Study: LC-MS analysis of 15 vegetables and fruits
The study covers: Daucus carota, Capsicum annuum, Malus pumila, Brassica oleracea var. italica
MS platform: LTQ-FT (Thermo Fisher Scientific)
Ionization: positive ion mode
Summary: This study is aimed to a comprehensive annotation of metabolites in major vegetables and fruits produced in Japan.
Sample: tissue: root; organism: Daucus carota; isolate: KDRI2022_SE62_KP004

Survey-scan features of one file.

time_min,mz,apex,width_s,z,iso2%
0.45,751.767,1.1e3,54,-,-
0.50,964.839,1.7e3,27,-,-
0.55,1124.119,1.1e3,27,-,-
0.72,748.645,2.0e3,25,-,-
0.72,959.678,1.3e3,33,-,-
0.79,839.165,1.0e3,47,-,-
0.79,846.069,8.6e2,13,-,-
1.17,839.156,1.1e3,22,-,-
1.17,847.062,1.1e3,41,-,-
1.26,748.645,2.0e3,14,-,-
1.38,839.165,1.0e3,27,-,-
1.52,749.431,6.0e2,20,-,-
1.65,1124.123,1.1e3,16,-,-
1.68,846.067,9.5e2,61,-,-
1.83,962.240,1.8e3,47,-,-
1.86,670.710,1.1e3,84,-,-
1.91,610.568,1.8e3,77,-,-
1.91,750.991,5.5e2,18,-,-
1.94,962.249,1.7e3,118,-,-
1.97,959.683,1.6e3,118,-,-
1.97,615.794,1.6e3,185,-,-
2.02,1124.106,1.1e3,20,-,-
2.14,749.424,7.2e2,12,-,-
2.23,839.172,1.1e3,19,-,-
2.26,736.427,1.2e3,26,-,-
2.45,964.829,1.8e3,63,-,-
2.45,751.771,1.0e3,36,-,-
2.49,674.484,1.9e3,121,-,-
2.52,847.065,1.1e3,16,-,-
2.66,1120.613,1.0e3,35,-,-
2.72,612.646,2.5e3,28,-,-
2.75,839.162,9.5e2,16,-,-
2.94,610.566,1.4e3,47,-,-
3.09,614.741,3.0e3,92,-,-
3.19,736.414,9.5e2,13,-,-
3.22,670.707,9.6e2,41,-,-
3.36,1124.107,1.3e3,13,-,-
3.47,967.414,1.6e3,22,-,-
3.47,847.066,1.2e3,47,-,-
3.52,748.645,2.0e3,69,-,-
